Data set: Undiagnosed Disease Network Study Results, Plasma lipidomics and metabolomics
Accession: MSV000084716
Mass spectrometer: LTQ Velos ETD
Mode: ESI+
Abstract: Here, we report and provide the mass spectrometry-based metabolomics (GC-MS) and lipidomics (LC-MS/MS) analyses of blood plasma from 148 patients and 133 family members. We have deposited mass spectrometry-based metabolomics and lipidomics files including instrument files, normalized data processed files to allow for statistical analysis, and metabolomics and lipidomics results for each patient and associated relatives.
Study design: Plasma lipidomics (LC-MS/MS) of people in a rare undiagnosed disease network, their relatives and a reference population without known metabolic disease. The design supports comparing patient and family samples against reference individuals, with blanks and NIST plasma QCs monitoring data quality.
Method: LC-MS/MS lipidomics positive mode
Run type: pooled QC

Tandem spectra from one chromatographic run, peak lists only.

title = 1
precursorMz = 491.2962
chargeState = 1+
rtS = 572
289.2773:350
305.3083:382
333.2754:454
349.1415:421
361.3163:860
375.3982:353
377.2544:642
389.2929:398
391.2434:930
403.2538:1638
417.3492:674
429.4181:454
431.2425:3236
433.2396:1314
445.4071:828
447.3546:917
449.2674:756
455.3810:1124
456.3804:622
473.2631:9999
474.2702:2751
482.9074:1542

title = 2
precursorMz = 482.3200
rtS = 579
341.3185:1719
351.1819:282
352.2245:292
394.3051:227
421.3709:319
422.2796:511
423.2671:222
424.3338:319
436.3644:288
447.1942:207
463.4404:659
464.3639:9999
465.3457:3701

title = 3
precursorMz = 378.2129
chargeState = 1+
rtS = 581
97.0614:4550
99.0454:6954
101.0756:3832
109.1405:1024
111.1284:2700
113.0409:3060
115.1427:3735
121.0988:1265
139.0982:957
142.1521:1581
151.0596:846
157.1290:2774
171.1418:872
248.2195:2338
311.1277:1188
318.2612:1792
320.3091:1175
332.3309:884
342.3174:1133
343.3222:2281
360.1736:9999
361.1893:6934

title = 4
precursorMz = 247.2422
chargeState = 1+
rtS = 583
81.0869:704
95.0872:1001
107.0520:385
109.0939:752
121.1010:1667
123.1549:724
124.0369:136
135.0861:3613
137.1104:680
149.1419:3606
151.1395:953
163.1187:3034
165.2077:1387
177.1659:2173
179.2122:158
189.1587:171
191.1589:1595
205.2253:948
219.1634:441
229.1253:818
230.1798:151
247.2450:9999

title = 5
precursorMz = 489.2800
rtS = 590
297.1929:507
299.2279:509
321.2329:494
347.3057:726
357.2589:512
359.2457:973
375.2359:581
389.3648:557
401.1266:1592
415.1885:664
427.3621:545
429.3282:1539
431.2657:2349
443.4505:746
444.4619:553
445.4174:1386
453.3056:1051
454.3668:641
470.3799:1476
471.3535:9999
472.3592:3299
480.9421:1863

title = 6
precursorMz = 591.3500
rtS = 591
309.1080:1065
339.2500:1339
363.3105:715
405.2576:771
433.4053:1034
461.2602:2356
477.2512:920
491.3852:708
503.3474:1399
515.3214:1155
517.3625:768
529.4539:849
531.3311:3528
533.3209:2597
545.4312:786
547.4380:1078
555.5298:1154
556.3944:686
572.7050:2087
573.4465:9999
574.3901:3832
582.7590:806

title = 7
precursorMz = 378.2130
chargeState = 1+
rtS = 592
95.1120:1742
99.1129:5103
109.0856:1253
111.1295:1751
113.0359:4190
115.1146:4158
123.1321:1356
131.0844:903
137.1453:913
140.9555:1904
155.1902:1138
156.9962:3553
171.0971:1913
231.1331:934
248.0995:2181
301.1177:1093
318.3628:1928
320.2071:1057
343.1982:2242
360.2096:9999
361.1362:8075
363.2572:1253

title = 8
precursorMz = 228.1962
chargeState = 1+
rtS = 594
95.0954:327
97.1049:370
109.0690:265
151.1410:349
175.1429:3816
193.1238:8446
210.1856:1703
211.1426:9999

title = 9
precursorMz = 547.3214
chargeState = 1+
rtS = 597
95.0853:5410
99.0440:3714
104.1075:8640
121.1023:4168
123.0422:9999
123.0801:6527
145.1027:4066
146.8083:3701
161.8369:4601
195.0967:4410
219.1369:3707
224.0152:3843
255.1224:5132
265.1265:3832
339.3704:3689
435.0688:3597
444.3320:4144
454.8663:3668
487.2773:7917
488.2848:6835
501.9070:3992

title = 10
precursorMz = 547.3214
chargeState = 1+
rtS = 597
269.1850:556
309.2939:722
345.2203:565
403.2799:607
415.3099:618
417.2528:2494
431.3264:552
447.4310:664
459.3387:1107
471.2498:577
473.3452:845
485.3777:582
487.2890:4164
488.3485:918
489.2661:1636
503.3336:853
511.3542:1111
512.3625:953
528.5777:2555
529.4374:9999
530.3116:4390
538.5522:781

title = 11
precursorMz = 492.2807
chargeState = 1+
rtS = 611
111.1500:557
113.1458:1189
123.1293:927
131.1256:599
139.0799:644
141.1182:476
157.0693:1195
169.1317:576
248.1783:981
334.3643:496
361.3349:474
362.1855:1982
404.3609:471
429.4226:603
432.2890:1698
433.3993:520
456.5188:728
457.3270:1458
473.4981:2152
474.4243:9999
475.2627:5179
483.7701:1376

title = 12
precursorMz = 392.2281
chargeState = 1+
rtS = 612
97.1055:1224
99.0164:1891
101.1363:964
113.0223:3051
115.0848:1020
123.1247:704
137.1085:681
149.1081:2134
150.0421:1142
157.0266:1788
171.1694:942
262.1413:733
279.2856:1498
280.1577:2384
304.1537:665
332.2716:1047
334.2258:726
356.3401:1155
357.2490:2417
373.3542:1232
374.3185:7517
375.1500:9999

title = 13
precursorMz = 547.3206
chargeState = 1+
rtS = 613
95.0850:6777
97.0645:9082
97.1010:5544
99.0440:5281
107.0851:5025
109.1016:6993
113.0600:7036
121.1011:9065
123.0415:9800
123.0805:9999
133.0862:9073
165.0896:6773
181.0840:7408
184.0720:5839
193.0841:5263
251.1243:4368
255.1237:9221
269.1375:5968
323.9345:4762
487.2617:4926
488.2881:7266
528.4138:5276

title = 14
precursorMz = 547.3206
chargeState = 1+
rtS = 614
307.2291:417
309.2462:513
360.9860:601
403.2643:417
417.1960:1666
433.3463:469
447.3405:413
459.3244:1119
473.4193:717
485.5696:425
487.3002:2931
488.5957:457
489.2630:1554
493.6687:494
501.4105:476
503.4165:506
511.2589:986
512.3869:1147
528.5766:2893
529.4377:9999
530.2885:4336
538.4493:973

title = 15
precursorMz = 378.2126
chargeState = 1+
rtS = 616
93.0637:1348
97.0822:4960
98.9984:5374
101.0436:2440
111.1471:2157
113.1343:4280
115.1397:5182
123.1174:1944
125.0993:1387
137.0873:1239
142.1568:1287
157.0120:3531
171.1505:1461
231.1398:1214
248.1457:2629
318.2372:1744
333.3842:1361
336.3394:1235
342.3232:1421
359.3269:1729
360.2701:9137
361.2048:9999

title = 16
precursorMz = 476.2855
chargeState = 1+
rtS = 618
123.1398:341
157.0039:326
249.2533:374
265.2245:324
307.3471:310
347.3397:807
349.2659:438
363.1645:572
377.3351:439
389.2820:414
403.2119:300
415.3395:496
417.2195:1592
419.2623:981
420.1602:301
421.2672:325
431.3830:676
433.3177:384
441.4629:1900
442.3942:365
459.3865:9999
460.3426:3728

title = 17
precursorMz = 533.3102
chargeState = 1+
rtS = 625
279.2123:443
343.2179:404
375.2271:324
389.3118:325
403.3109:769
417.4391:389
419.3418:345
421.3785:342
445.4106:650
457.4650:470
473.2171:1729
474.0857:490
475.3087:1094
487.4866:463
489.3736:456
497.4565:2422
498.3765:484
515.3940:9999
516.4130:1313
524.7897:2073
525.4988:545
527.8466:394

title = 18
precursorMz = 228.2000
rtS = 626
97.0905:343
109.1323:310
151.1584:329
175.1634:4121
193.1578:9418
210.2467:1859
211.1682:9999

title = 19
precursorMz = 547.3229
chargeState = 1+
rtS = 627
293.1671:516
309.2787:553
403.3307:460
415.1623:660
417.2266:1845
433.2705:468
447.2545:596
449.2370:591
459.4078:1128
473.3192:598
475.2012:628
485.4073:469
487.3523:2639
488.3539:487
489.4012:1327
501.2937:1012
503.3511:606
511.3980:1160
512.2540:1297
528.5950:3220
529.4948:9999
530.3610:3446

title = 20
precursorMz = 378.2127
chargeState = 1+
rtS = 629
97.0912:1361
99.0896:2954
101.1330:1222
109.1374:540
111.1069:1448
113.0798:2225
114.0445:1496
115.0936:2252
123.0836:1490
142.0796:751
157.1090:1153
159.1591:477
248.2357:1683
290.2750:688
318.1440:604
327.0821:655
334.2865:556
343.3535:835
360.3909:5053
361.1945:3205
369.2885:602
378.2135:9999

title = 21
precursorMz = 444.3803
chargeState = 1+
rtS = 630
125.1180:322
155.1143:392
237.2487:327
283.2276:421
311.3589:885
314.2581:302
325.3868:929
356.1365:439
363.2279:401
367.2805:694
369.2163:374
370.3199:521
381.2988:442
384.2536:749
385.2300:567
386.2762:497
393.3679:305
399.2364:778
408.2918:454
409.2719:1903
426.3173:3186
427.2459:9999

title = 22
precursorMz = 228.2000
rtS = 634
97.0827:394
168.1609:210
169.1729:435
170.1888:1113
175.1388:4079
182.1585:386
193.1663:7953
210.1721:2154
211.1536:9999

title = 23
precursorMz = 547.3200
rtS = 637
123.0858:510
211.2210:453
267.2897:557
357.2225:477
403.2660:479
417.1419:2570
431.1396:531
447.2989:605
459.3291:923
471.4326:503
473.3851:822
487.3988:2626
488.3422:639
489.3206:1515
501.5105:682
503.4052:720
511.5114:833
512.2922:1277
528.6926:3574
529.5017:9999
530.3987:4773
538.6035:714

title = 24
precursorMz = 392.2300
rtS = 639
97.1317:1498
99.0969:2250
109.0218:1104
111.0619:1231
115.0616:1478
122.9855:1138
149.0150:3827
150.0313:1593
157.0685:2705
167.0651:1087
195.0836:1085
262.1767:1769
279.1650:1900
280.2245:4220
332.3117:2057
333.2891:1197
341.2215:1112
356.3406:1391
357.2317:4077
373.3997:1461
374.3684:9240
375.1909:9999

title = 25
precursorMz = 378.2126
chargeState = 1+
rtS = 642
95.0744:1451
97.0872:5456
99.0869:5064
101.0656:2100
111.1348:2066
113.1515:3424
114.0144:2137
115.0613:4877
123.0459:1561
137.1048:1151
141.1528:1691
151.1214:1126
157.0695:5808
243.2278:1169
248.2303:3809
285.0646:1082
318.0293:2098
321.3997:1081
342.3205:1726
343.2768:1355
360.2605:9999
361.2115:8556

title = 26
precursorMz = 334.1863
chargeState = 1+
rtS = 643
97.1126:865
99.1198:605
101.0553:593
109.1090:782
113.0627:797
115.0450:560
123.1196:645
149.1016:935
157.0803:558
171.0848:1037
198.2550:492
210.2346:516
215.1052:614
224.2121:787
238.2183:669
250.2888:637
252.2008:504
264.2850:803
278.2843:698
299.2417:1459
316.2797:2339
317.2429:9999

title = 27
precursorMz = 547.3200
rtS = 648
303.1757:502
374.2784:509
389.3815:474
401.4244:478
415.2465:562
417.1834:1973
419.2647:477
427.3089:448
433.4413:443
447.3329:471
459.3513:1015
473.2545:612
485.4095:491
487.2245:1476
489.2634:1575
503.3191:711
511.4441:919
512.3361:1240
528.6125:3653
529.5142:9999
530.3779:3227
538.0289:492

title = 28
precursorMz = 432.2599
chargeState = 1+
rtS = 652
127.1416:383
275.2141:593
289.2949:372
302.2375:637
311.2817:345
312.3412:868
313.3269:1338
319.2276:528
320.9706:705
322.9567:402
345.1512:553
373.1764:1443
375.2476:760
377.1681:549
382.2537:528
389.1899:687
391.2932:485
397.3353:1124
398.2831:595
405.4999:372
415.3064:9999
416.2741:5292

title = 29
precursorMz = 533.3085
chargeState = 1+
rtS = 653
177.2266:311
265.2419:350
279.2587:546
345.2034:338
391.2276:407
403.3284:1191
417.3106:547
419.3567:360
445.2465:534
457.3634:368
459.2809:518
473.4464:1925
475.3929:799
479.4631:395
487.4695:800
489.1747:344
497.3878:3688
498.3074:689
514.8348:787
515.4476:9999
516.2831:1674
524.8326:3014

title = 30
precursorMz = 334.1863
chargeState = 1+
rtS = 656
97.1266:1377
99.1046:702
101.0254:1018
109.1089:748
113.0501:915
123.1482:766
149.1696:766
157.1495:1261
167.2185:671
169.2024:1157
171.1344:764
204.2172:625
215.0864:784
252.2816:530
264.0898:491
271.1708:428
274.2658:479
278.3258:715
289.3112:441
299.2606:1578
316.2661:3116
317.3367:9999

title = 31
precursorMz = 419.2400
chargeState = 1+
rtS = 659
95.0854:349
109.1009:616
123.0805:442
133.0869:239
164.8124:242
201.8514:212
288.0936:232
335.8309:398
359.1641:238
360.8396:9999
401.3390:495

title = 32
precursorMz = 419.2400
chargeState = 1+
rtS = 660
123.1255:654
151.1970:686
195.1169:1175
197.1158:618
275.0477:825
291.2750:916
293.2690:1072
305.2778:696
307.2761:558
321.3120:728
331.2101:1440
359.1624:2107
360.8577:1453
361.7753:635
363.2481:1928
373.3478:873
375.2888:1278
383.3009:1461
384.2757:616
400.3175:648
401.3130:9999
402.2903:2993

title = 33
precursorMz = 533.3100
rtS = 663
265.1594:348
279.2653:322
343.1563:436
347.3291:287
401.2483:388
403.2136:791
433.2470:286
445.2982:696
457.3895:359
459.1646:505
473.4181:1808
475.3671:518
479.4129:330
487.5031:555
489.1804:568
497.3977:3105
498.2594:733
515.3439:9999
516.2261:1502
522.0392:398
524.8909:2515
527.5029:281

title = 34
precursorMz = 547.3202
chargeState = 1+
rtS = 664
303.1904:505
305.2355:475
357.2534:398
371.2718:357
389.2410:541
417.3010:1432
433.3090:348
443.3266:413
447.3706:462
449.4695:456
459.2650:865
473.1974:396
487.3025:2224
489.2555:994
501.2521:687
503.3051:797
511.1887:998
512.2869:758
528.5846:3048
529.4456:9999
530.2656:3942
538.6809:527

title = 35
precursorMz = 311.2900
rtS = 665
109.1502:867
111.1160:566
123.0766:1828
137.1787:830
151.0959:1244
153.0876:544
179.2112:747
181.0819:1665
197.1548:739
205.2501:573
207.2531:573
209.2442:525
211.1097:535
223.1183:1167
237.1342:884
239.1321:527
247.2061:705
251.1233:2343
253.1399:1236
265.2420:1641
275.2017:2009
293.2244:9999

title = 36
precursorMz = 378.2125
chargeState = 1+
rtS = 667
95.1165:1334
99.0960:4984
101.1040:1462
109.0866:856
111.0993:2625
113.1251:2251
114.1431:739
115.0663:3005
137.1528:1456
141.1614:3742
155.2013:1724
157.1143:4257
171.1517:818
248.1908:3508
290.2041:794
318.1947:2291
327.2501:795
342.3828:965
343.2998:998
350.1765:707
360.3403:9999
361.2041:7426

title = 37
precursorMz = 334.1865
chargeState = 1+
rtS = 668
97.1206:2490
99.0408:1878
101.1405:2013
109.0662:1085
113.1062:1274
115.0798:1972
123.1373:972
125.1605:669
139.1600:1647
149.1026:930
157.1071:1007
167.1683:1339
169.1518:2148
171.1187:2988
187.2214:1102
215.1991:676
271.1029:645
274.2837:788
278.3172:743
299.2253:2894
316.2475:6003
317.1732:9999

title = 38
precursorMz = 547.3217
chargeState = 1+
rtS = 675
221.1710:424
285.2419:398
355.1068:401
357.2681:866
389.3478:504
417.2671:1783
433.3349:611
447.3869:479
459.3533:1195
471.3855:644
473.4357:536
485.5525:429
487.4294:1985
489.3236:1533
501.5000:580
503.3099:586
510.8684:740
511.6779:915
512.4742:582
528.5082:2844
529.4618:9999
530.3807:4364

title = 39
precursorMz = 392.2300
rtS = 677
97.1225:941
99.1236:1502
113.1076:6414
123.1390:902
127.0965:1217
149.1003:9999
150.0172:5447
157.0917:856
167.0509:2216
261.1572:1819
262.1920:2336
279.2310:4635
280.1615:8846
329.2914:933
332.3563:808
334.2887:690
341.2062:887
348.3968:818
356.3691:805
357.2310:3050
374.1890:5665
375.2221:6139

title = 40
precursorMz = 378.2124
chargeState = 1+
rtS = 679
97.0652:3158
99.0505:5632
101.1065:2798
109.0616:1704
111.1086:2447
113.1199:2666
115.0414:4131
123.1193:2482
141.1008:2551
157.0587:3693
159.1965:2140
169.1451:1051
171.0178:1093
191.1533:1058
231.1923:902
248.2616:2035
290.1088:910
315.1443:878
318.2516:2024
343.2368:1637
360.2408:9999
361.2406:6932

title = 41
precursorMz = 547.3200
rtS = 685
302.9028:760
333.3191:489
341.2386:495
359.3550:549
405.3153:635
415.2138:777
417.2696:2538
447.1705:1197
459.3582:1178
471.2851:816
473.2537:760
485.5880:488
486.6783:640
487.3619:2296
489.3756:1876
503.4659:922
511.3399:1074
512.3943:1568
515.5162:554
528.6923:4652
529.4991:9999
530.4232:3886

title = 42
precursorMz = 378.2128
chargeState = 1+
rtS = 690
95.1282:790
97.1275:2680
99.0674:4131
101.0277:2955
113.1337:2417
115.1474:3153
139.1641:1104
141.1333:1695
154.9891:897
157.1716:3217
171.1363:1195
186.1360:813
198.2374:1002
246.1478:916
248.1130:3586
287.1646:828
298.3182:1214
314.1630:821
318.3528:2205
343.2844:2471
360.3546:9999
361.2623:6355

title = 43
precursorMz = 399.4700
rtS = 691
98.9840:466
101.0959:1222
123.0416:1075
125.0000:423
137.0572:501
143.0106:1680
181.0839:442
183.0628:397
193.0835:337
195.0992:537
199.0732:9999
209.0785:463
211.0955:303
213.0548:524
243.1005:441
267.1212:1171
269.1365:388
296.2970:348
299.1622:3115
311.1488:437
353.3200:285
381.3159:618

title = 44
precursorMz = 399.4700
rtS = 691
199.0488:1703
225.1068:205
255.2654:286
267.1069:283
269.1995:260
299.1505:9999
311.2475:444
325.2387:233
339.1679:245
353.2368:273
381.2444:1369

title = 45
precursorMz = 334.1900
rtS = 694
97.0917:2480
109.1451:1154
111.1285:697
113.0880:783
115.0359:2586
123.1375:838
131.1249:743
139.0746:591
141.1869:1082
149.1794:1779
155.1443:827
157.1238:1354
167.0657:1110
169.1039:2002
171.1858:2697
187.1121:674
204.2477:720
274.0976:1098
298.2760:755
299.3210:1554
316.2205:6482
317.1593:9999

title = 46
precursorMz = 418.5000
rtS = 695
97.0153:742
99.0837:698
113.1246:633
123.1082:714
155.2036:488
171.1148:443
249.1288:476
271.1862:503
299.2213:433
330.3227:473
331.3400:684
341.1177:1172
347.2222:395
355.2454:598
357.4430:1177
360.4108:663
373.1819:667
375.4629:542
383.2654:2863
400.4168:3007
401.2440:9999
402.2348:478

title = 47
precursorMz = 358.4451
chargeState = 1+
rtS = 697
104.0082:8210
122.0971:7800
177.9461:9352
217.0022:8466
306.9052:7895
317.8368:9999
343.8371:7634

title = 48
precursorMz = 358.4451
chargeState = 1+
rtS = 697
183.1746:666
185.1510:771
213.2423:568
255.1953:511
263.2123:756
269.2232:895
270.2205:987
271.0717:1384
281.2059:1236
297.3429:544
298.3134:1192
299.0985:845
300.1410:1176
301.1811:958
312.3238:788
313.2400:1071
314.9810:1174
322.2073:1044
323.1885:1389
329.2585:613
340.2565:3960
341.2121:9999

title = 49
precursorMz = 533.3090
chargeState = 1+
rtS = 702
293.1606:477
329.1927:416
343.2553:806
345.1354:461
403.1066:1706
433.2883:404
435.3137:394
445.3025:1011
456.1426:408
457.3150:599
459.3392:490
473.3784:2444
475.0725:1602
487.3717:1029
489.1770:893
497.3186:2977
498.2988:880
514.4708:968
515.3995:9999
516.2675:2151
524.7275:2218
525.3748:433

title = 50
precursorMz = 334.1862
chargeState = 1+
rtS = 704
97.1144:4146
99.1347:1381
101.1057:2008
109.1323:1589
111.1226:1707
113.0953:1859
149.0722:2931
155.1409:1646
157.1142:2139
167.1449:1472
169.0999:2741
171.1512:2578
187.2120:1191
204.1738:1491
215.0542:2073
246.2911:677
271.0790:819
274.1501:796
298.2017:1356
299.1554:2262
316.2547:7177
317.1077:9999

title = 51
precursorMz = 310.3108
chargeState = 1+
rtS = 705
97.0788:231
109.1160:260
111.1136:229
123.0945:256
125.1347:219
128.0948:262
135.1414:252
142.0524:210
156.1748:235
163.1568:353
170.1476:364
177.1117:243
179.1529:216
212.1787:510
226.2479:326
250.1657:208
251.1342:217
254.2510:396
275.2900:5283
292.2490:1052
293.2777:9999

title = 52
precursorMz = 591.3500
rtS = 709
307.3026:1022
361.2663:797
403.2306:813
405.1745:978
419.2851:859
443.3570:692
459.2642:751
461.2194:3107
497.3333:808
503.4279:1697
515.3740:723
517.4443:1038
529.5121:1432
531.2094:5576
533.3962:3329
545.4174:689
547.3651:910
555.3890:1232
556.3403:1238
572.7795:2127
573.4242:9999
574.3668:4800

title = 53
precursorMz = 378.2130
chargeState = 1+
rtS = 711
93.0791:811
97.0451:3671
99.0038:6886
110.9961:2776
112.9826:3620
115.0106:3771
123.0759:2864
141.1523:1482
155.1078:836
157.0510:3839
191.1929:1177
217.1719:947
231.1237:1177
248.2065:3496
290.2943:1671
304.3277:842
316.3366:792
318.2441:2693
332.3288:936
343.1572:2141
360.2328:9639
361.1985:9999

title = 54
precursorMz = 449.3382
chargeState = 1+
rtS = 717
123.0231:225
235.1107:191
263.1424:384
279.2581:205
291.1831:248
319.2556:566
333.2998:264
335.2069:600
347.2970:248
349.2956:309
361.2719:677
387.3470:245
389.3850:1443
391.2527:585
403.3772:732
404.4132:249
405.3990:424
413.3040:808
414.2792:246
431.2937:4663
432.2308:1169
449.3436:9999

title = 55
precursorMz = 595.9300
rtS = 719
97.0643:5169
121.9897:4642
123.0418:9999
135.0123:5185
169.8525:4311
181.0845:7598
195.0993:7049
197.9097:4197
210.1828:5487
267.1204:6438
276.7975:4314
293.1371:6808
323.1415:5305
323.1912:3938
383.9926:4861
417.8345:5391
444.0463:4111
472.3621:4447
565.7401:5574
577.4880:7721

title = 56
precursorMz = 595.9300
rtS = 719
337.1948:206
351.1834:329
365.2770:261
407.2993:213
409.3196:237
465.2882:433
481.3213:244
507.3739:291
521.3630:213
535.8985:9999
537.3420:371
538.3984:283
551.3597:265
577.4841:2136
578.3752:1520
579.4480:601

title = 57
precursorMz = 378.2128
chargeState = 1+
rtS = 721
95.1281:1141
97.0581:3083
99.0391:4535
101.1051:2136
111.1460:2243
113.0931:3168
115.1447:3515
123.1246:2582
137.1509:1940
141.1148:1877
151.1475:1111
157.1550:2365
181.1905:1046
248.1913:3417
300.8685:898
318.1773:1739
319.2479:897
342.2484:1901
343.1635:2278
359.3433:3242
360.3633:9999
361.3120:4232

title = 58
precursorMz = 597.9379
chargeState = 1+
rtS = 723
293.1380:1023
295.1578:1099
309.2419:877
311.1804:1328
317.2823:764
325.1299:1040
353.1011:1485
367.1285:1049
409.1251:1285
467.2522:2034
468.2626:994
509.3559:1085
523.2859:1383
536.6150:808
537.7375:8850
538.4314:1086
539.3820:835
540.1611:867
563.3825:1070
579.3876:3729
580.3788:4521
581.5349:9999

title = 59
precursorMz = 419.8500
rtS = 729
97.0858:799
99.0965:1110
123.0928:1748
141.1682:723
151.0396:839
157.1631:1703
213.1354:757
275.2366:820
343.2798:759
357.2364:679
359.1277:1038
360.2317:896
361.9021:3713
363.1562:760
373.1956:1089
375.2942:986
376.1673:779
383.2568:707
385.2053:2433
401.2975:9999
402.2266:5253
403.1995:6503

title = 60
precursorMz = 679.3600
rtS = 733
262.2464:948
381.2228:778
421.1966:618
435.2884:613
447.0587:596
479.3182:662
491.3416:574
493.4198:562
500.5795:1097
518.5153:584
549.3211:1662
550.3892:513
565.3626:800
591.4202:549
619.4111:1709
620.2595:1037
621.3818:9999
622.4200:910
623.3746:597
661.5120:3977
662.5044:3828
663.4922:1297

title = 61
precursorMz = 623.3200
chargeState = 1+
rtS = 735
147.1171:858
148.1205:455
189.1642:246
190.1675:186
223.0522:203
239.0474:265
244.9978:810
279.1148:193
295.1095:396
296.1137:309
321.0291:359
322.0328:189
377.0920:711
378.0955:672
433.1547:4343
434.1581:6754
435.1606:1186
510.1889:212
566.2518:323
623.3175:9999

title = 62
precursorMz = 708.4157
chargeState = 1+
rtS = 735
386.4119:593
387.1223:676
427.2411:780
459.2056:746
516.3646:659
520.5731:657
531.6453:612
532.4802:597
536.3328:940
578.2206:2644
592.4429:702
594.3570:2083
608.1968:739
621.4016:9999
622.4579:2131
647.7498:2123
650.3393:1351
673.4713:2129
689.6763:1265
690.5961:3245
691.5532:4000
699.7384:1320

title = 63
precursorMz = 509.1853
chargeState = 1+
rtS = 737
223.0223:1213
279.1275:716
397.0904:376
453.1414:9999
